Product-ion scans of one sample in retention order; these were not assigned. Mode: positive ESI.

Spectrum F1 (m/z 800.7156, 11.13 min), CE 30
strong (>30%): 102.1282
medium (5-30%): 103.1314
weak (<5%): 60.0817

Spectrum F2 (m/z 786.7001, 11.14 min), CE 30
strong (>30%): 88.1127
medium (5-30%): 89.1158 184.0735
weak (<5%): 92.0774

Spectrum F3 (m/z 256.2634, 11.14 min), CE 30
strong (>30%): 58.0661 59.0613 98.9756 152.9371 171.9442 173.9404 175.9853 256.2638
medium (5-30%): 57.0708 65.0150 152.9737 153.9339 176.0232

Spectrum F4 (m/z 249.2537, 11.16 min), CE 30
strong (>30%): 118.1229 132.1384
medium (5-30%): 133.1419
weak (<5%): 90.0921 119.1263

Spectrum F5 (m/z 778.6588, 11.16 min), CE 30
strong (>30%): 227.0225 239.0583 243.0170 255.0538 271.0480
medium (5-30%): 59.0611 173.0670 209.0112 211.0272 225.0068 228.0220 229.0206 240.0602 244.0156 245.0338 245.1837 253.0378 256.0539 272.0481 273.0459 289.0583 491.3409

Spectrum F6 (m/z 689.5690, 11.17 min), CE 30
strong (>30%): 57.0707 59.0613 71.0863 85.1017 92.0759 92.0814 95.0856 109.1018 151.1644 583.6022 609.6053 689.5677

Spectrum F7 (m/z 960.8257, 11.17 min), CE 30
strong (>30%): 67.7406 68.4317 71.0863 79.4562 85.1017 88.3853 436.5564 638.8376

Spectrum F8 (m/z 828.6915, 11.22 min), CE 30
strong (>30%): 59.0614 67.0551 71.0864 81.0706 83.0861 92.0773 95.0860 97.1016 109.1018 141.9715 184.0737
medium (5-30%): 126.0592

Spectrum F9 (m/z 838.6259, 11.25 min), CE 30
strong (>30%): 59.0613 92.0776 214.9533 268.9788 409.8851 462.9966 623.8218 650.8381 761.5066 773.5401 774.5377 775.5396

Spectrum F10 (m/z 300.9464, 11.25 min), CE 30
strong (>30%): 59.0612 92.0780 102.0917 136.9403 240.2320
medium (5-30%): 149.0638 165.1557 181.9787 184.0329 192.8395 199.9895

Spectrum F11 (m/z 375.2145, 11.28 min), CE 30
strong (>30%): 59.0613 129.0542 137.0466 180.1024 183.9244 207.9898 280.2878 375.2131

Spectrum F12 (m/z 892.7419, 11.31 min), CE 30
strong (>30%): 311.0622 339.0933
medium (5-30%): 69.0712 92.0785 95.0858 240.3001 272.2882 288.1208 340.0927 341.1055 577.5185 591.3745 593.3818 656.1266 839.3001

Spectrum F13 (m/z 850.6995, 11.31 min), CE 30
strong (>30%): 92.0777 311.0623
medium (5-30%): 63.9448 75.8723 75.9079 312.0632 313.0769 327.0568 392.3272 399.2220

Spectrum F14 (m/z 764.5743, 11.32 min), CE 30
strong (>30%): 102.1282
medium (5-30%): 59.0612 60.0817 63.0465 65.0898 92.0775 113.1375 151.8754 160.1955 317.3039 328.1519 331.9456 760.4324

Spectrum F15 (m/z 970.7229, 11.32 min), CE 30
strong (>30%): 155.9028 161.0375 164.8946 358.9927 742.7587 788.0739 788.2322 864.5628

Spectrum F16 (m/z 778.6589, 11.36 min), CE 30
strong (>30%): 227.0225 239.0587 243.0168 255.0535 271.0480
medium (5-30%): 59.0612 92.0785 140.1117 168.9359 211.0270 228.0221 240.0588 244.0174 253.0376 256.0553 261.0286 272.0497 273.0455 289.0587 452.2808 491.3389 745.1723

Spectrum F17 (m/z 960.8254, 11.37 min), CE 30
strong (>30%): 71.0862 85.1020 92.0753 92.0801 102.8703 109.1020 113.0976 119.9437 149.1944 202.0186 203.1694 203.1929 303.1291 339.0926 562.0969 691.5128

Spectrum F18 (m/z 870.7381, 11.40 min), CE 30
strong (>30%): 67.0550 69.0706 71.0865 81.0704 82.0733 83.0863 85.1022 92.0742 92.0793 95.0861 97.1015 109.1013 123.1172 160.1137 184.0734 482.0799 523.4749 528.7253 560.9382 760.5112 830.2139 854.2778

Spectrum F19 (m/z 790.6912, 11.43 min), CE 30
strong (>30%): 59.0614 69.0708 81.0707 83.0862 86.0309 92.0800 94.9751 95.0861 109.1024 123.1172 184.0732 519.4432
medium (5-30%): 85.0759

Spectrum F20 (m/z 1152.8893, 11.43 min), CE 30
strong (>30%): 315.2354 318.9219 336.9350 445.5387 823.4619 985.7458 986.7549 1075.7592 1076.7678

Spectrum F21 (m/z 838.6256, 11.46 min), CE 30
strong (>30%): 71.0863 92.0752 92.0804 103.0748 268.9784 308.3699 360.0035 472.9273 605.9456 773.5349 774.5441
medium (5-30%): 59.0613 76.0462 159.8503 250.2179 465.3764

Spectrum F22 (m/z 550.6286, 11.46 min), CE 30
strong (>30%): 550.6266
medium (5-30%): 59.0613 72.8768 92.0784 95.0865 97.1017 109.1022 122.9387 136.9399 246.0983

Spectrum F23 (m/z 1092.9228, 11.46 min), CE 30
strong (>30%): 268.9784 270.9929 286.9886 289.0027 997.7861
medium (5-30%): 125.1599 169.1174 269.9770 297.0109 339.0591 521.2603 998.7944 999.7947

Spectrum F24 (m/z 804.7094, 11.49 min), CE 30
strong (>30%): 59.0613 67.0550 69.0708 81.0707 92.0765 92.0815 95.0860 121.1011 239.0583 253.9567 255.0521 264.2690 271.0497 384.3932 426.8083 533.4503 550.5574 697.0842

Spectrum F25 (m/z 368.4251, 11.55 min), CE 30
strong (>30%): 81.0707 95.0861 129.0545 368.4254
medium (5-30%): 57.0707 59.0614 69.0706 71.0863 83.0863 92.0791 101.0600 111.0446 119.0846 135.1165 145.0360 145.0829 145.1008 147.0658 147.1164 159.1163 258.8511 311.7289

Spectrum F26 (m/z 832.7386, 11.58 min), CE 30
strong (>30%): 59.0612 67.0550 69.0708 81.0706 83.0863 92.0756 95.0862 97.1019 109.1015 121.1011 135.1172 149.1329 184.0728 311.2532 454.9030 535.4680 561.4860 575.4995
medium (5-30%): 69.8785

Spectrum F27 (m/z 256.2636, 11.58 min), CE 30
strong (>30%): 58.0662 81.0706 92.0791 98.9759 140.1041 152.9382 171.9445 256.2626
medium (5-30%): 56.9403 137.1329 163.1891 180.0202

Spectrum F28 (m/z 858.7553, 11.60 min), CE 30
strong (>30%): 67.0552 69.0709 81.0704 83.0863 91.0183 95.0863 107.1307 109.1018 133.1014 184.0745 271.1015 409.1068 471.0377 574.0110

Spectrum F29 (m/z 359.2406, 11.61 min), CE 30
strong (>30%): 359.2384
medium (5-30%): 51.7416 56.6327 59.0615 88.1322 91.1840 96.7896 210.7015 237.3598 247.0002

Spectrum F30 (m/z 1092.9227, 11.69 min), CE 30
strong (>30%): 268.9779 269.9776 270.9944 289.0065 521.2489 523.2724 997.7972 998.7866 999.7872
medium (5-30%): 83.0742 240.9460 250.1418 272.7692 283.8142 286.9904 297.7773 414.2134 429.4053 463.5161

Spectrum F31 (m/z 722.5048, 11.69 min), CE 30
strong (>30%): 57.0709 59.0614 92.0763 135.0003 185.9176 245.1015

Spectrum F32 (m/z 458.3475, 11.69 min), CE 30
strong (>30%): 59.0612 71.0863 92.0749 92.0802 170.1233 383.7186

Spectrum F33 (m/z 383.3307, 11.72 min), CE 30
strong (>30%): 383.3296
medium (5-30%): 59.0613 92.0770 109.0654 130.0398

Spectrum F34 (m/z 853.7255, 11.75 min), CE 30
strong (>30%): 67.0550 69.0706 71.0863 81.0705 83.0865 92.0742 92.0793 95.0860 97.1019 109.1018 149.1322 157.0910 255.1609 311.0609 442.1637 550.4911 551.4955 577.5101 579.5310 853.7232
medium (5-30%): 174.8706 423.0607

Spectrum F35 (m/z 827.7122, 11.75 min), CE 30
strong (>30%): 67.0552 71.0865 81.0707 83.0863 85.1019 92.0735 92.0789 95.0861 97.1015 121.1010 403.9965 524.4767 550.4899 551.4974 569.0613 827.7189

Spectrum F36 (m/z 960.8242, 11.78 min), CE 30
strong (>30%): 69.0159 71.0863 92.0798 102.0347 102.1282 155.0099 167.2099 222.8970 225.1039 244.7630 297.9859 339.0895

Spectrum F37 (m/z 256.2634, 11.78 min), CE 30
strong (>30%): 57.0709 89.8857 92.0758 95.0862 140.1042 171.9442 194.9934 231.7496 256.2627

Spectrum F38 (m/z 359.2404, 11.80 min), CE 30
strong (>30%): 92.0767 359.2410
medium (5-30%): 76.8988 85.1194 92.0819 141.9444 251.9672 278.6911

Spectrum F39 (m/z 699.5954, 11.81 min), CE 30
strong (>30%): 52.0593 55.0188 58.0109 71.0862 92.0740 92.0792 97.1017 105.0010 143.0158 579.3337
medium (5-30%): 69.0713

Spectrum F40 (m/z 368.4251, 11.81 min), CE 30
strong (>30%): 111.0446 129.0548 368.4261
medium (5-30%): 53.9641 57.0709 60.0706 70.9160 71.0865 100.9262 120.9886 268.2614

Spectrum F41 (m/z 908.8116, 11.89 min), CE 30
strong (>30%): 67.0089 67.0550 69.0706 71.0863 81.0705 83.0863 85.1020 92.0784 95.0861 97.1019 102.1279 111.1173 121.1015 317.9495 423.3084 439.3122 474.8396 500.5894 625.5135 762.4191

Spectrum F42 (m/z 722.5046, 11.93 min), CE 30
strong (>30%): 80.9550 89.0607 92.0774 331.7162 422.8650 465.4020 491.7670 504.7266

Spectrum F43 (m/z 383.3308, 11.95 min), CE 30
strong (>30%): 383.3320
medium (5-30%): 50.8988 52.9030 60.0896 61.9500 95.0862 101.8990

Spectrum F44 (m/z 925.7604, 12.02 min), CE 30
strong (>30%): 92.0753 92.0811 99.1773 156.4576 177.5608 207.3251 235.3025
medium (5-30%): 68.5677 69.1634 119.6722

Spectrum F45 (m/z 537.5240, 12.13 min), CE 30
strong (>30%): 57.0709 71.0863 85.1021 92.0778 456.9171
medium (5-30%): 60.9509 70.0862 94.0588 160.9776 494.1840

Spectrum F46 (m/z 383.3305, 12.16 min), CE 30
strong (>30%): 59.0612 92.0745 92.0797 95.0861 97.0655 383.3316
medium (5-30%): 57.0707 57.0763 74.0282 94.9388 136.9401

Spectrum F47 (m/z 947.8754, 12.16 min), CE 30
strong (>30%): 78.0809 92.0761 121.8366 144.9669 363.8435 403.1784

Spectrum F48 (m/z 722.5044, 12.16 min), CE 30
strong (>30%): 89.0599 92.0778 96.0061 210.0000 493.9717 505.2501 565.1313 613.9943

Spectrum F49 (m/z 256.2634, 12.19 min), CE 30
strong (>30%): 57.0710 58.0661 59.0612 75.9075 81.0710 140.1044 153.9327 171.9447 173.9412 250.2548 256.2622

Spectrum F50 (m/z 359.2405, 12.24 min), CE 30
strong (>30%): 359.2395
medium (5-30%): 50.9196 59.0612 92.0776 181.8557 187.8753 266.7968 314.1438

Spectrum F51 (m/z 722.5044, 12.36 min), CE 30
strong (>30%): 92.0750 92.0803 97.9339 164.0850 250.8785 293.0304 649.0148

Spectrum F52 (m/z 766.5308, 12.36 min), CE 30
strong (>30%): 92.0796 102.1281
medium (5-30%): 92.0744 111.8654 146.1910 444.4112 552.2443 573.4907 606.5920

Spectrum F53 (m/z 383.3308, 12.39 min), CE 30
strong (>30%): 59.0613 81.0707 383.3279
medium (5-30%): 303.0103

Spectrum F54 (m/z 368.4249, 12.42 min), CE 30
strong (>30%): 59.0613 368.4261
medium (5-30%): 92.0775 102.1285 129.0548 147.1162 268.2631

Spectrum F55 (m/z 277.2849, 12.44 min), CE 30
strong (>30%): 132.1382 146.1537 149.0235
medium (5-30%): 57.0707 59.0613 86.0971 92.0776 98.9758 116.9860 147.1578 153.9669 158.9729 159.0071 176.9829 177.0443 177.9783 178.2244 195.9896 215.9790

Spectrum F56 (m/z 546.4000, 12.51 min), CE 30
strong (>30%): 59.0612 89.0604 102.1284 121.8568 133.0858 180.1532

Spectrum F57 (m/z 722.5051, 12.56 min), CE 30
strong (>30%): 59.0613 64.0365 78.9283 89.0603 164.8867 218.7826 643.4365

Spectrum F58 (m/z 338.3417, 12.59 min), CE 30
strong (>30%): 57.0708 59.0612 69.0707 83.0860 95.0859 97.1017 109.1019 111.1176 119.1048 338.3386

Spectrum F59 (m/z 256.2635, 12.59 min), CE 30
strong (>30%): 59.0613 103.0576 110.9551 140.1044 149.9607 175.9859 194.9913 256.2634

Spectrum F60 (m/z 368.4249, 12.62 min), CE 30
strong (>30%): 59.0613 102.1282 368.4262
medium (5-30%): 71.0863 92.0797 101.0602 115.0069 117.1141 193.1218 268.2633 269.1611

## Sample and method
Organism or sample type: Homo sapiens
Mass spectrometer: Thermo Q Exactive Orbitrap
Study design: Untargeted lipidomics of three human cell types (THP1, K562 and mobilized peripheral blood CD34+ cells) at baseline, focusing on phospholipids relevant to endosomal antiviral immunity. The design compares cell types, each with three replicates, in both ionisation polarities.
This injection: genotype: IFITM3 overexpression; strain: K562; material: cultured cells; group: K562 Oe-IFITM3; chromatography: Reversed phase; ACQUITY UPLC HSS T3 (150 x 2.1mm,1.8um)
Project: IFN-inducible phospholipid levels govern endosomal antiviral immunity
